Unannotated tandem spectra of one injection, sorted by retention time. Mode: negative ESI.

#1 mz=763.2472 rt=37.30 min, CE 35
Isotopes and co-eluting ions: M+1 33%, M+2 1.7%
361.2185 = 100 | 362.3008 = 75 | 545.7815 = 13 | 563.3126 = 13 | 572.2177 = 23 | 601.3027 = 23 |
670.3987 = 25 | 689.2573 = 16 | 701.6282 = 20 | 728.5498 = 11 | 734.3553 = 14 | 742.2957 = 23 |
745.2323 = 17 | 746.5368 = 47

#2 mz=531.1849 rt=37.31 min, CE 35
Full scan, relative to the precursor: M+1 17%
260.8560 = 8 | 308.9644 = 8 | 361.2161 = 11 | 369.0519 = 20 | 371.0756 = 10 | 401.2812 = 100 |
403.4321 = 20 | 443.3368 = 44 | 447.1422 = 10 | 451.3162 = 8 | 485.0969 = 47 | 487.2501 = 25 |
489.4376 = 6 | 513.2684 = 16

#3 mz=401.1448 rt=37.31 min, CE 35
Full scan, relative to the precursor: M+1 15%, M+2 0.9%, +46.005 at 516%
124.9714 = 4 | 161.0475 = 22 | 233.0829 = 8 | 269.1188 = 100 | 270.1455 = 39 | 293.1013 = 9

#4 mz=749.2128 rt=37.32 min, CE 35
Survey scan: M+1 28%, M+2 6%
705.3658 = 5 | 706.4310 = 25 | 707.4027 = 100

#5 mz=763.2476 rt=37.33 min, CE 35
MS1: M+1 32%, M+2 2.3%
310.1759 = 13 | 359.1467 = 13 | 361.1931 = 32 | 362.3085 = 100 | 440.2917 = 28 | 511.5183 = 17 |
548.4473 = 14 | 593.3984 = 16 | 682.9213 = 15 | 716.1119 = 19 | 718.4608 = 14 | 720.3766 = 31 |
745.4501 = 56 | 746.3087 = 61

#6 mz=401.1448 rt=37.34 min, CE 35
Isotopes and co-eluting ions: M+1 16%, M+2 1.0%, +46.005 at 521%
161.0204 = 21 | 233.1707 = 8 | 269.1400 = 100 | 270.0858 = 20 | 293.2021 = 9

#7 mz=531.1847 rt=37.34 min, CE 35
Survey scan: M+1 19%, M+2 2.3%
250.7245 = 9 | 255.1086 = 16 | 312.2040 = 20 | 369.0993 = 10 | 401.1564 = 100 | 403.1422 = 55 |
443.3613 = 29 | 447.1403 = 14 | 459.3507 = 8 | 485.0939 = 44 | 487.0605 = 26 | 487.6685 = 12 |
501.7346 = 18 | 508.2079 = 15

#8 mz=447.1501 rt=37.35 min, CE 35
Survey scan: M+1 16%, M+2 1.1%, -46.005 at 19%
401.2452 = 14 | 402.3250 = 31 | 403.2792 = 100

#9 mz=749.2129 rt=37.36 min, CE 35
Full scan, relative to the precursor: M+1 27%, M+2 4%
705.4734 = 5 | 706.3920 = 32 | 707.4002 = 100

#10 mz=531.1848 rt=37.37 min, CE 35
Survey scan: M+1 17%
256.9667 = 11 | 289.3226 = 14 | 341.0178 = 11 | 399.1409 = 9 | 401.4148 = 100 | 403.3314 = 16 |
409.2421 = 8 | 439.3288 = 13 | 443.1485 = 51 | 469.3137 = 10 | 485.3364 = 28 | 487.3007 = 34 |
490.2184 = 12 | 513.3679 = 46

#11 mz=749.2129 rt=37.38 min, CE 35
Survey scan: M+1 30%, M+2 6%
707.3110 = 100

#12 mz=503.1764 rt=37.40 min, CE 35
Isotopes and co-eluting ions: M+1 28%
160.9877 = 40 | 179.0263 = 100 | 221.1094 = 90 | 261.1445 = 14 | 262.8966 = 20 | 341.2870 = 60 |
343.2263 = 35 | 359.3280 = 21 | 413.2640 = 17 | 423.3926 = 25 | 443.1673 = 20 | 457.1956 = 23 |
473.3889 = 28 | 485.3599 = 20

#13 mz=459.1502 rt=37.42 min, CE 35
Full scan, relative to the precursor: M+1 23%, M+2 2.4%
157.0686 = 14 | 173.1104 = 25 | 175.1032 = 18 | 191.2114 = 6 | 214.8206 = 8 | 329.1648 = 4 |
341.3289 = 13 | 399.2773 = 73 | 413.2956 = 15 | 413.9859 = 4 | 415.4682 = 6 | 423.3838 = 10 |
441.1644 = 100

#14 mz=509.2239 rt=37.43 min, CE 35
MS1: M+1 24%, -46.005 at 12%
462.4910 = 11 | 463.3188 = 100 | 465.3088 = 52

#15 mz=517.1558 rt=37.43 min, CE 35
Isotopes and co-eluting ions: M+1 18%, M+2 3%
337.2812 = 5 | 341.2129 = 57 | 342.1954 = 100 | 359.2505 = 4 | 360.2780 = 10 | 402.2318 = 11 |
456.3831 = 8 | 473.3895 = 15 | 474.3387 = 55 | 499.7524 = 6 | 500.4160 = 10

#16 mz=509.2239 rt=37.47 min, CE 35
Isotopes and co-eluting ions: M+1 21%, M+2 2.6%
463.3914 = 100 | 465.2306 = 69

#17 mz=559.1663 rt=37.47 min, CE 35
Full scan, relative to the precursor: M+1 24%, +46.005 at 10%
413.2213 = 5 | 421.2284 = 5 | 431.1894 = 100

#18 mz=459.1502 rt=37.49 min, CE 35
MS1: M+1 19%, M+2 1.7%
156.9989 = 7 | 172.9580 = 23 | 174.9221 = 37 | 191.0085 = 8 | 192.8120 = 8 | 214.9075 = 5 |
337.2224 = 8 | 341.2162 = 7 | 379.3251 = 6 | 399.3023 = 62 | 423.2911 = 14 | 440.7018 = 13 |
441.3531 = 100

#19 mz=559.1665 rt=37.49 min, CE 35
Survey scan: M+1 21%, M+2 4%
413.2086 = 6 | 421.2231 = 7 | 431.1783 = 100

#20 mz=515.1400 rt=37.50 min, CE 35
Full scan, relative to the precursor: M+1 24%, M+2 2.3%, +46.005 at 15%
173.1025 = 40 | 175.0686 = 35 | 177.0296 = 58 | 193.0201 = 53 | 215.0702 = 35 | 217.0157 = 9 |
234.9384 = 19 | 277.2357 = 13 | 337.1687 = 80 | 339.1935 = 59 | 353.0654 = 19 | 354.9586 = 14 |
471.1451 = 53 | 497.2933 = 100

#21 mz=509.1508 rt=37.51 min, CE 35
463.2537 = 100 | 465.2003 = 79

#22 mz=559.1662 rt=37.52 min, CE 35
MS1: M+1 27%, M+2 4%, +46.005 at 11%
413.2604 = 7 | 421.2933 = 5 | 431.2636 = 100

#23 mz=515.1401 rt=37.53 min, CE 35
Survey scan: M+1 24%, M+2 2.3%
173.0220 = 33 | 175.0641 = 22 | 176.9859 = 91 | 192.9421 = 82 | 214.9593 = 47 | 277.2213 = 26 |
337.2485 = 97 | 339.1032 = 42 | 355.2321 = 19 | 395.1818 = 16 | 443.3347 = 17 | 453.2916 = 14 |
471.2386 = 69 | 497.2581 = 100

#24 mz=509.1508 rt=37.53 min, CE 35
462.5101 = 11 | 463.3995 = 100 | 465.2528 = 73

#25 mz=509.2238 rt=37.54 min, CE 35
463.2933 = 100 | 465.2549 = 53

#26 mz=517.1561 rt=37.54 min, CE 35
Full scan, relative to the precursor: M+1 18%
175.0749 = 6 | 179.0571 = 4 | 328.2513 = 5 | 341.2296 = 80 | 342.1914 = 93 | 359.2924 = 14 |
360.3425 = 12 | 401.3098 = 7 | 402.2189 = 11 | 442.3445 = 7 | 456.3732 = 12 | 473.2747 = 19 |
474.3404 = 100 | 500.3325 = 11

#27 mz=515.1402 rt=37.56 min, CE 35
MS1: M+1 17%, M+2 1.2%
172.9783 = 31 | 175.0034 = 43 | 177.0918 = 60 | 192.9975 = 48 | 214.9140 = 23 | 217.1757 = 22 |
235.0646 = 39 | 337.2193 = 91 | 339.1841 = 63 | 355.0419 = 39 | 453.4391 = 14 | 471.3776 = 70 |
496.5920 = 27 | 497.2839 = 100

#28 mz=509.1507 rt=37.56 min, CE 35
463.2029 = 100 | 465.3088 = 60

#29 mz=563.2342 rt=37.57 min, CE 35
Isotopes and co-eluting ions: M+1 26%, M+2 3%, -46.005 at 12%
269.0173 = 100 | 345.1711 = 24 | 363.3299 = 16 | 371.3179 = 15 | 387.3771 = 22 | 433.0751 = 31 |
434.3416 = 25 | 435.3421 = 49 | 475.2734 = 93 | 477.1506 = 85 | 517.2366 = 99 | 519.2735 = 37 |
533.2388 = 15 | 545.2838 = 69

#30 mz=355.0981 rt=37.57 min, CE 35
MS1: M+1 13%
120.9665 = 12 | 147.0135 = 8 | 167.0829 = 20 | 171.0573 = 11 | 189.0789 = 100 | 193.0699 = 44 |
205.1567 = 13 | 211.1003 = 56 | 215.2170 = 7 | 223.1208 = 32 | 233.0634 = 8 | 249.1777 = 6 |
266.9822 = 15 | 293.1445 = 7

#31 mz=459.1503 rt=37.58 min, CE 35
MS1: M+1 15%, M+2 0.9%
157.0062 = 17 | 173.0453 = 29 | 174.9609 = 30 | 191.0442 = 7 | 193.0940 = 7 | 214.9980 = 11 |
235.2026 = 6 | 337.0850 = 10 | 341.0905 = 9 | 399.1564 = 67 | 400.2510 = 13 | 423.3295 = 6 |
441.2484 = 100 | 442.2520 = 24

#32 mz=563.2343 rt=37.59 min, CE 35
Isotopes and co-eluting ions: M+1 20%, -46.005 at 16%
269.1820 = 100 | 387.3292 = 6 | 391.1287 = 6 | 431.1523 = 10 | 433.3362 = 17 | 434.2187 = 7 |
435.1674 = 17 | 475.2803 = 42 | 477.0734 = 11 | 501.4367 = 9 | 517.2431 = 25 | 519.2794 = 10 |
533.3770 = 16 | 545.3763 = 16

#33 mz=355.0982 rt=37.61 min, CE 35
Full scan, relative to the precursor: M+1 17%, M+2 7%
120.9642 = 16 | 126.9594 = 6 | 135.1310 = 8 | 147.0432 = 7 | 167.1064 = 21 | 171.0674 = 13 |
189.0434 = 100 | 193.0745 = 23 | 205.0967 = 15 | 211.0135 = 46 | 215.1346 = 7 | 223.1288 = 30 |
267.1454 = 23 | 337.1232 = 7

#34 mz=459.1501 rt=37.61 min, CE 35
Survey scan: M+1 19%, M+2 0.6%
157.0405 = 9 | 172.9743 = 34 | 174.9939 = 48 | 193.0770 = 9 | 215.1698 = 16 | 235.1199 = 7 |
337.1202 = 8 | 341.3262 = 14 | 399.1391 = 61 | 400.2236 = 25 | 423.1085 = 9 | 424.0955 = 8 |
441.2612 = 100 | 442.2427 = 42

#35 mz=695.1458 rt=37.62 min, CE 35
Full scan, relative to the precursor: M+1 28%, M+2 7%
489.2142 = 30 | 651.3123 = 100

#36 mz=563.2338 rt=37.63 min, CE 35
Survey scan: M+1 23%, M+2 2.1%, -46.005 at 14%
269.1485 = 100 | 303.2218 = 5 | 311.1238 = 4 | 431.2452 = 13 | 433.2015 = 6 | 435.3693 = 15 |
475.2762 = 9 | 517.3488 = 7 | 545.2247 = 7

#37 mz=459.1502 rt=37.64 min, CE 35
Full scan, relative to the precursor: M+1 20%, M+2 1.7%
156.9692 = 15 | 173.0849 = 27 | 174.9966 = 43 | 191.1242 = 10 | 193.0175 = 11 | 215.0527 = 12 |
235.1759 = 5 | 337.1964 = 8 | 341.2774 = 19 | 399.1794 = 68 | 400.2547 = 14 | 423.2032 = 11 |
441.2126 = 100 | 442.3296 = 21

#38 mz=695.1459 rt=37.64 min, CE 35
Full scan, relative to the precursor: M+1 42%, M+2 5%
489.2185 = 25 | 651.3026 = 100

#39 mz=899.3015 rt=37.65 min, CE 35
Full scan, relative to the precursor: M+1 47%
323.1023 = 24 | 361.2821 = 17 | 383.3651 = 46 | 459.3670 = 100 | 467.3948 = 26 | 573.4874 = 21 |
613.2661 = 28 | 794.6404 = 28 | 795.8301 = 20 | 819.7419 = 19 | 823.5815 = 29 | 836.6017 = 56 |
855.3951 = 17 | 880.7606 = 34

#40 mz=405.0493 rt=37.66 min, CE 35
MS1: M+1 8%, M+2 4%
240.9911 = 100

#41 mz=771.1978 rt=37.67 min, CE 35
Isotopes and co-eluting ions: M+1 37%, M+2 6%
375.3768 = 12 | 383.1939 = 13 | 458.3530 = 10 | 511.1483 = 10 | 563.3471 = 25 | 595.1433 = 26 |
607.2614 = 30 | 608.2510 = 100 | 609.3035 = 59 | 673.0845 = 17 | 725.1035 = 88 | 726.1521 = 15 |
727.0728 = 45 | 753.4300 = 26

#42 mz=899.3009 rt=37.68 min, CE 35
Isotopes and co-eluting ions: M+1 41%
361.1934 = 20 | 383.4140 = 15 | 499.1144 = 24 | 613.1949 = 18 | 702.2097 = 27 | 713.2117 = 18 |
747.0847 = 29 | 770.6408 = 53 | 773.6262 = 13 | 777.7159 = 17 | 834.7955 = 13 | 855.1664 = 75 |
861.9948 = 40 | 881.3094 = 100

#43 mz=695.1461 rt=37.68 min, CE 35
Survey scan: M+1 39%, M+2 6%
489.2974 = 27 | 531.2189 = 5 | 651.2310 = 100

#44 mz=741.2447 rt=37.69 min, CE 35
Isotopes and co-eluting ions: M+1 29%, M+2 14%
533.3131 = 100 | 579.4207 = 6 | 661.3808 = 4 | 694.5346 = 6 | 695.1858 = 6 | 697.2656 = 36 |
711.4471 = 30 | 723.3016 = 11

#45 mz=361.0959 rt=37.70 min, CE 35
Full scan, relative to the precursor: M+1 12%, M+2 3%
237.1548 = 17 | 238.1239 = 20 | 281.1789 = 61 | 282.2584 = 100 | 317.2347 = 9 | 318.1924 = 10

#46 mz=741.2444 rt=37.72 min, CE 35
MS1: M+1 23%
533.2314 = 100 | 579.1808 = 4 | 694.6641 = 13 | 697.0705 = 30 | 697.8365 = 5 | 711.5046 = 18 |
723.2901 = 6

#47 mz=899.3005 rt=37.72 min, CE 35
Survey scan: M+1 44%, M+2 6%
361.2982 = 35 | 383.2891 = 52 | 509.4298 = 41 | 529.2448 = 53 | 533.1818 = 44 | 537.2950 = 37 |
747.3973 = 55 | 769.3463 = 31 | 795.5041 = 31 | 819.3687 = 100 | 855.2925 = 51 | 860.5477 = 97 |
867.3851 = 54 | 881.3044 = 48

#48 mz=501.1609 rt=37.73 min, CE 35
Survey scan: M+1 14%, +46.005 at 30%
142.9515 = 15 | 159.0053 = 38 | 160.9154 = 24 | 177.0789 = 41 | 178.9868 = 68 | 193.0852 = 35 |
201.1108 = 29 | 221.0948 = 74 | 243.0651 = 28 | 262.9593 = 100 | 381.2470 = 41 | 441.1862 = 14 |
463.3501 = 14 | 483.2700 = 31

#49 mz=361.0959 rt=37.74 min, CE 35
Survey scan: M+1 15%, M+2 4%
237.1101 = 15 | 238.2238 = 22 | 281.1791 = 57 | 282.2467 = 100 | 317.1980 = 8 | 318.2032 = 12

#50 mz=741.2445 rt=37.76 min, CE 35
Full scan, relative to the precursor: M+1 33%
533.2974 = 100 | 694.9028 = 10 | 697.3066 = 37 | 711.5182 = 10 | 723.2935 = 6

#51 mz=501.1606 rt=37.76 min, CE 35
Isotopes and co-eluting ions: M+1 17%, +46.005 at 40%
159.0113 = 35 | 161.0661 = 26 | 177.0232 = 49 | 178.9729 = 99 | 201.0739 = 24 | 221.0644 = 94 |
242.9526 = 20 | 262.3298 = 22 | 263.0119 = 100 | 322.8897 = 13 | 339.1348 = 11 | 381.2768 = 39 |
457.0757 = 15 | 483.3328 = 24

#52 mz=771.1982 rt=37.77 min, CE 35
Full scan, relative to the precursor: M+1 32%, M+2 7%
337.3437 = 71 | 396.0988 = 37 | 416.8324 = 32 | 485.5501 = 45 | 564.1942 = 47 | 609.3472 = 77 |
641.7521 = 46 | 651.7332 = 33 | 710.6696 = 43 | 717.4664 = 37 | 726.0191 = 100 | 728.0731 = 74 |
753.3315 = 40 | 755.0615 = 33

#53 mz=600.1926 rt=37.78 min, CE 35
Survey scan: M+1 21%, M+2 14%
369.2342 = 12 | 374.1955 = 13 | 423.3542 = 26 | 424.4310 = 36 | 430.9993 = 12 | 438.2682 = 16 |
444.3171 = 10 | 536.1182 = 30 | 537.3099 = 34 | 554.2215 = 100 | 555.4717 = 29 | 556.3323 = 24 |
581.3785 = 19 | 582.2743 = 27

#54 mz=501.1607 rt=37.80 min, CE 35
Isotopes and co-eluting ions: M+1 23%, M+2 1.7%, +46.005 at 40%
159.0777 = 25 | 175.0072 = 23 | 177.0799 = 32 | 179.0299 = 100 | 201.0234 = 18 | 219.1962 = 9 |
221.0193 = 94 | 242.9458 = 8 | 263.0404 = 79 | 339.1852 = 18 | 381.2979 = 46 | 405.3398 = 10 |
457.3217 = 21 | 483.3367 = 17

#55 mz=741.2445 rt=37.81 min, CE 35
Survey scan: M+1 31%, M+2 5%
533.3321 = 12 | 534.3572 = 100 | 580.2535 = 11 | 669.9883 = 4 | 695.4296 = 12 | 698.2027 = 26 |
711.4522 = 6 | 712.3581 = 4 | 724.4874 = 7

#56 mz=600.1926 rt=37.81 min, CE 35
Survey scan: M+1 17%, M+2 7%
261.0666 = 27 | 261.8700 = 32 | 423.2567 = 49 | 424.2409 = 57 | 431.2553 = 30 | 432.2360 = 27 |
438.3447 = 19 | 537.4808 = 31 | 538.3021 = 19 | 554.2064 = 100 | 555.4356 = 41 | 556.3470 = 49 |
564.4174 = 46 | 582.3761 = 42

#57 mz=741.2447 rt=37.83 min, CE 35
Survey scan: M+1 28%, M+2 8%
533.4518 = 36 | 534.2640 = 100 | 695.0516 = 7 | 695.9522 = 7 | 698.3355 = 15 | 710.8213 = 5 |
712.6390 = 15 | 719.4743 = 8

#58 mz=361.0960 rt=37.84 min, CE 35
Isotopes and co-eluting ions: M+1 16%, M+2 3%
199.1063 = 4 | 237.2345 = 26 | 281.2269 = 100 | 317.1946 = 13 | 343.2178 = 12

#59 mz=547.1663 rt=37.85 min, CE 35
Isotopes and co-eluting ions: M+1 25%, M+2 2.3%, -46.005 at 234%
161.0095 = 14 | 179.0874 = 15 | 194.0554 = 32 | 195.0535 = 7 | 209.0909 = 75 | 337.2349 = 20 |
339.1833 = 9 | 357.1934 = 53 | 439.1887 = 5 | 471.3892 = 5 | 479.0751 = 8 | 485.2916 = 5 |
515.2821 = 100 | 529.2078 = 16

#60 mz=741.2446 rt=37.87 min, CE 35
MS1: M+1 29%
293.3146 = 5 | 430.3402 = 5 | 533.2649 = 27 | 534.3128 = 100 | 633.0692 = 8 | 654.0673 = 6 |
675.3637 = 6 | 695.2849 = 8 | 696.0609 = 10 | 698.2348 = 33 | 706.4505 = 6

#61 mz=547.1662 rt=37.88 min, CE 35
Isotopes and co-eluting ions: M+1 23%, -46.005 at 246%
179.0697 = 19 | 180.0038 = 5 | 194.0359 = 36 | 195.0058 = 11 | 209.0998 = 88 | 216.8754 = 4 |
337.2264 = 18 | 339.2905 = 8 | 357.2072 = 50 | 397.2156 = 4 | 399.2617 = 5 | 471.2374 = 7 |
515.2711 = 100 | 529.1891 = 16

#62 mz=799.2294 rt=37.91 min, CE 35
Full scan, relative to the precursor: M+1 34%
755.3260 = 100

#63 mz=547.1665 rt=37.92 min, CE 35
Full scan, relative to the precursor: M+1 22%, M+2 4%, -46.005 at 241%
179.0361 = 20 | 180.0888 = 5 | 194.0636 = 32 | 195.1302 = 11 | 209.0187 = 95 | 277.1582 = 7 |
319.1356 = 13 | 337.1725 = 23 | 339.2493 = 5 | 357.3078 = 42 | 399.2269 = 8 | 471.2903 = 7 |
515.3199 = 100 | 529.1213 = 7

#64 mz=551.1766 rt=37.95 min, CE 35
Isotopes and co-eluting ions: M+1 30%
193.1069 = 9 | 327.1634 = 4 | 341.2438 = 18 | 389.1583 = 100 | 471.3860 = 6

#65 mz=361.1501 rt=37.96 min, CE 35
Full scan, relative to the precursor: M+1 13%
136.9162 = 5 | 138.9673 = 5 | 169.0739 = 6 | 179.0491 = 10 | 181.0064 = 12 | 183.0731 = 14 |
199.0895 = 24 | 223.0934 = 22 | 237.1501 = 13 | 241.0217 = 12 | 281.1693 = 57 | 317.2593 = 5 |
343.2784 = 100

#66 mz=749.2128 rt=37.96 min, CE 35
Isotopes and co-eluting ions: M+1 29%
705.3389 = 100

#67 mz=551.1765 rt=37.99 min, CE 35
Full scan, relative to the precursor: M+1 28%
193.1018 = 10 | 341.2659 = 20 | 389.0874 = 100

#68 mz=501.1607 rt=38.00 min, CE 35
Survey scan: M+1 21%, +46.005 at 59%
161.0406 = 20 | 179.0150 = 21 | 193.0054 = 17 | 221.0870 = 39 | 235.0929 = 13 | 262.8456 = 23 |
263.9213 = 9 | 340.7066 = 9 | 341.3369 = 100 | 343.3344 = 30 | 359.3029 = 21 | 413.3309 = 12 |
459.2715 = 14 | 485.2746 = 10

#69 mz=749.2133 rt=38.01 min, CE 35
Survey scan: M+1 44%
705.3026 = 100

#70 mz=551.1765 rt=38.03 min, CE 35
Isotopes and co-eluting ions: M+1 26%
193.0351 = 13 | 341.1746 = 21 | 389.0481 = 100

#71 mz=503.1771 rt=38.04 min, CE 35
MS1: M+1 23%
161.0520 = 13 | 178.8971 = 16 | 193.0455 = 7 | 221.0385 = 30 | 235.0579 = 7 | 262.9316 = 8 |
323.1285 = 5 | 341.2101 = 100 | 343.2505 = 46 | 359.2761 = 20 | 383.0298 = 10 | 413.2590 = 7 |
457.0677 = 8 | 459.2309 = 14

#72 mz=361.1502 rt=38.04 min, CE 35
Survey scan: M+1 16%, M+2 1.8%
137.1011 = 4 | 179.1232 = 4 | 181.0979 = 10 | 183.0638 = 17 | 199.1509 = 18 | 223.1610 = 10 |
241.0893 = 6 | 281.1520 = 11 | 343.2079 = 100

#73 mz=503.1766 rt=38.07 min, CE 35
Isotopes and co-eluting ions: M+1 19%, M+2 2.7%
161.0393 = 26 | 175.0603 = 4 | 179.0947 = 15 | 192.9847 = 6 | 221.1162 = 30 | 234.9914 = 4 |
262.9274 = 7 | 341.1833 = 100 | 343.3279 = 27 | 359.2114 = 32 | 413.3621 = 9 | 457.1267 = 11 |
459.2713 = 14 | 485.3100 = 6

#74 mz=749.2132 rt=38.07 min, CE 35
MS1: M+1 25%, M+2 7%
705.3532 = 100

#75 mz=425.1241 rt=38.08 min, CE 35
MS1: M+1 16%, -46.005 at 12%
259.1712 = 19 | 379.2394 = 100

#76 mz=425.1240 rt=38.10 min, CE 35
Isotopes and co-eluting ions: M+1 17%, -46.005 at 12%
259.2418 = 13 | 379.2154 = 100

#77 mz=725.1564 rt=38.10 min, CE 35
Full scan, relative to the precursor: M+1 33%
519.2724 = 100 | 561.2396 = 13 | 585.3406 = 4 | 603.2449 = 5 | 681.3302 = 34

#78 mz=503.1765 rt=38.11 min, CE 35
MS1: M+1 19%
161.0284 = 11 | 179.0232 = 14 | 221.0606 = 25 | 341.1784 = 100 | 342.2016 = 15 | 343.2172 = 34 |
344.1818 = 5 | 359.2363 = 24 | 360.1527 = 5 | 413.3133 = 7 | 485.3827 = 5

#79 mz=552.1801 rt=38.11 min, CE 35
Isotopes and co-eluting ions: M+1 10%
193.0732 = 11 | 194.0311 = 4 | 341.0721 = 9 | 342.2292 = 16 | 389.1179 = 47 | 390.1013 = 100

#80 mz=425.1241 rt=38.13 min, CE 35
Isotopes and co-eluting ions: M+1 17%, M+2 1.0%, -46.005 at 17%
259.1839 = 18 | 379.1841 = 100

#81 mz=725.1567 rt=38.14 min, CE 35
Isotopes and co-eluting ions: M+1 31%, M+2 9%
519.2096 = 100 | 561.2601 = 13 | 585.2455 = 4 | 603.0791 = 5 | 681.2021 = 35

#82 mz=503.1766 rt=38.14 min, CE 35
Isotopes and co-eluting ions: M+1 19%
160.9699 = 13 | 179.0558 = 12 | 221.0481 = 25 | 262.9012 = 5 | 341.2079 = 100 | 342.2557 = 16 |
343.1926 = 31 | 344.2013 = 4 | 359.1901 = 25 | 383.1999 = 4 | 413.2638 = 7

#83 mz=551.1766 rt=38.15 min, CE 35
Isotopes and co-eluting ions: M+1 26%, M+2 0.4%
193.1556 = 11 | 194.1253 = 6 | 341.0903 = 10 | 342.1932 = 24 | 389.1471 = 52 | 390.1405 = 100

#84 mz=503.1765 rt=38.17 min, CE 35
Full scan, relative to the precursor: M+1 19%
160.9522 = 13 | 178.9864 = 12 | 203.1082 = 5 | 221.0312 = 25 | 315.2892 = 5 | 341.1936 = 100 |
342.2745 = 22 | 343.2474 = 33 | 344.2755 = 7 | 359.1737 = 27 | 383.3263 = 4 | 413.2816 = 8

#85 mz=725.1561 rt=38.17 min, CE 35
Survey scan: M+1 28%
519.2030 = 100 | 561.2200 = 11 | 681.2578 = 34

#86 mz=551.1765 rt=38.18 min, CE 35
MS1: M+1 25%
192.9570 = 11 | 194.1745 = 5 | 341.1575 = 9 | 342.2506 = 17 | 389.1594 = 33 | 390.1836 = 100

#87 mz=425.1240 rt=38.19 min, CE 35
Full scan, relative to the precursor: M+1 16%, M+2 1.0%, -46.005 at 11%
241.0835 = 4 | 247.1643 = 7 | 346.1149 = 12 | 363.1953 = 19 | 370.3385 = 8 | 379.6683 = 17 |
380.3683 = 100 | 382.3225 = 6 | 383.1205 = 9 | 407.9438 = 19 | 410.9927 = 12

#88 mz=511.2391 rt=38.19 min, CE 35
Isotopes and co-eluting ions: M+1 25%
379.3001 = 15 | 465.3810 = 100 | 493.4193 = 4

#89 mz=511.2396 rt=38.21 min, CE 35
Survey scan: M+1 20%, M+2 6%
379.2873 = 15 | 465.3112 = 100 | 493.3295 = 4

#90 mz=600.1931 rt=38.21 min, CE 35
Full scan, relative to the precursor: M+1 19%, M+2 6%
377.3258 = 25 | 411.3983 = 20 | 424.3826 = 21 | 437.0911 = 31 | 514.2712 = 42 | 525.3462 = 32 |
539.1949 = 24 | 554.3234 = 100 | 555.2780 = 52 | 556.4813 = 44 | 563.2809 = 26 | 564.2123 = 25 |
581.3331 = 95 | 582.3749 = 29

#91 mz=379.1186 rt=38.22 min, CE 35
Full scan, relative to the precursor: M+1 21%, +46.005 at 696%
259.0857 = 100

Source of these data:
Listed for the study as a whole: Petroselinum crispum, blank sample
Instrument: LTQ-FT (Thermo Fisher Scientific)
Sample: tissue: root; cultivar: Paramount; organism: Petroselinum crispum
Project: LC-MS analysis of parsley
